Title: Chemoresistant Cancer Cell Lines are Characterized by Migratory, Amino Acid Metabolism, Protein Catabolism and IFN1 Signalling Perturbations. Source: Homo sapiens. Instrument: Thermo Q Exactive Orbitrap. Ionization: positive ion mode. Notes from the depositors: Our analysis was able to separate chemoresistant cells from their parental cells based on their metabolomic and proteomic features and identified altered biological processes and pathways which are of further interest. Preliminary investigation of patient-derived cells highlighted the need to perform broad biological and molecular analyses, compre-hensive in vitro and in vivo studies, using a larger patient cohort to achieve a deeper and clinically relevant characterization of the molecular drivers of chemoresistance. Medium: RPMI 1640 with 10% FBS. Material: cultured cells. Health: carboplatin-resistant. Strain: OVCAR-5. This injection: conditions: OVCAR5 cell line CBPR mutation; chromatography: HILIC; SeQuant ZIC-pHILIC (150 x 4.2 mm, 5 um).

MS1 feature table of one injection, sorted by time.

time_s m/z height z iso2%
1140 238.8755 1.1e6 - -
1140 168.9226 6.1e5 - -
1140 138.9195 3.0e6 - -
1140 251.0543 1.3e6 - -
1140 676.6554 1.1e6 - -
1141 144.9633 1.1e6 - -
1141 576.7000 7.2e5 - -
1141 740.6544 6.7e5 - -
1142 538.7451 2.0e6 - -
1142 144.9727 2.0e6 - -
1143 738.6569 1.3e6 - -
1143 478.7426 1.3e6 - -
1143 678.6537 6.1e5 - -
1144 278.8295 1.9e6 - -
1144 316.7852 1.9e6 - -
1144 212.8520 7.4e5 - -
1145 438.7884 3.1e6 - -
1145 840.6090 6.1e5 - -
1146 717.4669 3.6e6 - -
1146 476.7442 2.1e6 - -
1146 360.2386 1.4e6 - -
1146 145.0031 1.1e6 - -
1146 372.7518 7.0e5 - -
1147 638.7006 2.4e6 - -
1148 340.8292 1.7e6 - -
1148 640.6993 1.4e6 - -
1149 234.8399 1.4e6 - -
1149 360.8138 5.6e5 - -
1150 177.8787 9.1e5 - -
1150 838.6106 8.4e5 - -
1150 261.0232 7.8e5 - -
1150 162.8996 7.2e5 - -
1152 719.4689 7.4e5 - -
1154 144.9589 9.2e5 - -
1154 288.0067 7.8e5 - -
1155 492.3029 1.9e6 - -
1155 378.2151 6.3e5 - -
1157 205.1548 9.2e5 - -
1158 706.3672 5.7e5 - -
1160 96.9279 2.6e6 - -
1162 145.0044 8.2e5 - -
1165 146.9963 6.9e5 - -
1166 144.9380 8.4e5 - -
1167 210.8988 1.2e6 - -
1167 714.6398 9.9e5 - -
1167 617.8223 7.1e5 - -
1167 260.1969 6.5e5 - -
1169 766.8517 8.2e5 - -
1169 145.0291 7.8e5 - -
1169 714.7241 7.7e5 - -
1171 144.9341 6.8e5 - -
1172 145.0013 1.3e6 - -
1172 706.0825 9.2e5 - -
1173 144.9666 9.0e5 - -
1173 659.9020 7.4e5 - -
1174 617.8230 1.1e6 2 -
1177 598.0682 1.0e6 - -
1178 706.3680 8.9e5 - -
1178 618.9966 6.1e5 - -
1178 349.7661 5.8e5 - -
1179 144.9612 1.6e6 - -
1179 144.9977 1.5e6 - -
1179 146.9925 9.6e5 - -
1179 706.2245 7.5e5 - -
1179 146.9600 6.8e5 - -
1180 827.9230 7.4e5 - -
1181 349.2646 1.2e6 - -
1181 841.9500 7.1e5 - -
1181 171.1491 6.8e5 - -
1182 766.6981 6.0e5 - -
1182 714.8094 9.0e5 - -
1182 144.9364 7.9e5 - -
1183 659.8222 1.4e6 - -
1186 712.2218 5.9e5 - -
1187 712.0060 6.2e5 - -
1189 144.9630 1.2e6 - -
1189 714.6402 5.5e5 - -
1190 106.0865 1.3e6 - -
1190 766.7744 8.7e5 - -
1190 340.3025 6.1e5 - -
1193 618.0730 1.7e6 - -
1193 711.9347 1.3e6 - -
1193 705.9374 8.2e5 - -
1193 828.5888 6.8e5 - -
1193 766.9302 5.7e5 - -
1195 664.6725 6.3e5 - -
1198 712.1510 1.1e6 - -
1198 617.6969 6.9e5 - -
1199 827.7557 6.4e5 1 -
1199 195.1224 5.6e5 - -
1200 827.9216 9.5e5 1 -
1200 145.0277 6.9e5 - -
1200 714.6435 6.0e5 - -
1201 144.9596 9.0e5 - -
1201 767.0082 7.4e5 - -
1201 710.6497 5.8e5 - -
1203 599.4014 1.2e6 - -
1203 706.2254 7.2e5 - -
1205 144.9652 1.5e6 - -
1205 146.9610 6.6e5 - -
